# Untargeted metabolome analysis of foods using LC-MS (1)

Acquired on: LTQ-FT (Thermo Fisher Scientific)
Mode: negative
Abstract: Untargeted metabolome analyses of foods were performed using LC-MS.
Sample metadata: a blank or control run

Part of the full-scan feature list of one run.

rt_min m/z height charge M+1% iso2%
94.06 358.250 1.1e3 - - -
94.06 540.094 1.1e3 - - -
94.06 249.150 1.0e3 - - -
94.06 878.384 8.5e2 - - -
94.06 344.271 7.8e2 - - -
94.12 613.817 1.7e3 - - -
94.12 789.192 1.7e3 - - -
94.12 552.438 1.2e3 - - -
94.12 789.166 8.5e2 - - -
94.17 690.546 2.2e3 - - -
94.17 568.108 1.1e3 - - -
94.17 848.429 1.0e3 1 49 -
94.22 552.460 1.4e3 - - -
94.38 794.478 2.3e3 - - -
94.38 613.853 2.0e3 - - -
94.38 789.237 1.7e3 - - -
94.38 552.467 1.3e3 - - -
94.38 514.165 1.2e3 - - -
94.38 537.103 7.2e2 - - -
94.43 1381.085 1.8e3 - - -
94.43 552.453 1.8e3 - - -
94.43 920.741 1.4e3 - - -
94.43 394.611 1.4e3 - - -
94.43 1104.875 1.3e3 - - -
94.43 864.405 1.3e3 1 86 -
94.43 554.136 1.2e3 - - -
94.43 524.194 1.0e3 - - -
94.43 556.107 9.3e2 - - -
94.43 564.282 8.9e2 - - -
94.43 526.114 8.2e2 - - -
94.43 517.596 7.4e2 - - -
94.53 613.818 2.0e3 - - -
94.53 339.200 1.8e3 1 18 -
94.53 789.190 1.6e3 - - -
94.53 424.955 1.1e3 - - -
94.53 394.600 1.1e3 - - -
94.53 460.367 9.7e2 - - -
94.53 444.228 7.4e2 - - -
94.58 315.254 2.5e3 - - -
94.58 545.970 9.8e2 - - -
94.58 358.250 7.9e2 - - -
94.64 690.535 1.4e3 - - -
94.75 313.239 2.5e3 - - -
94.75 211.207 9.9e2 - - -
94.75 255.197 8.9e2 - - -
94.80 613.850 2.0e3 - - -
94.80 489.193 1.0e3 - - -
94.85 552.448 1.8e3 - - -
94.91 477.211 9.1e2 - - -
94.91 454.275 7.4e2 - - -
94.96 461.235 2.1e3 - - -
94.96 339.200 1.8e3 - - -
94.96 502.227 9.1e2 - - -
94.96 344.271 8.6e2 - - -
95.01 613.825 2.2e3 - - -
95.01 552.438 1.7e3 - - -
95.01 424.956 1.3e3 - - -
95.01 394.604 1.2e3 - - -
95.01 1104.851 1.0e3 - - -
95.01 250.145 8.9e2 - - -
95.01 920.721 8.6e2 - - -
95.01 502.218 7.2e2 - - -
95.07 690.549 2.3e3 - - -
95.07 407.284 1.8e3 - - -
95.07 447.297 7.6e2 - - -
95.12 439.220 1.3e3 1 23 -
95.12 424.963 1.2e3 - - -
95.18 597.314 7.7e2 - - -
95.23 272.231 1.8e3 - - -
95.34 424.972 1.2e3 - - -
95.39 613.839 2.3e3 - - -
95.39 690.567 2.3e3 - - -
95.39 789.216 1.7e3 - - -
95.39 552.456 1.5e3 - - -
95.39 424.967 1.4e3 - - -
95.39 394.614 1.3e3 - - -
95.39 1381.096 1.1e3 - - -
95.39 502.234 9.7e2 - - -
95.39 460.382 8.9e2 - - -
95.39 421.245 8.5e2 - - -
95.39 920.749 8.1e2 - - -
95.39 944.942 7.4e2 - - -
95.39 1104.891 7.3e2 - - -
95.45 297.047 9.9e2 - - -
95.45 398.258 7.2e2 - - -
95.50 329.252 1.0e3 - - -
95.61 613.802 1.7e3 - - -
95.66 552.426 9.3e2 - - -
95.72 394.598 1.1e3 - - -
95.77 407.284 2.4e3 1 27 -
95.77 613.818 2.2e3 - - -
95.82 1381.059 1.4e3 - - -
95.82 424.956 1.4e3 - - -
95.82 504.110 1.3e3 - - -
95.82 1104.860 1.0e3 - - -
95.82 855.492 8.8e2 - - -
95.82 526.114 8.8e2 - - -
95.88 817.442 2.1e3 - - -
95.88 794.479 2.0e3 - - -
95.88 1078.771 2.0e3 - - -
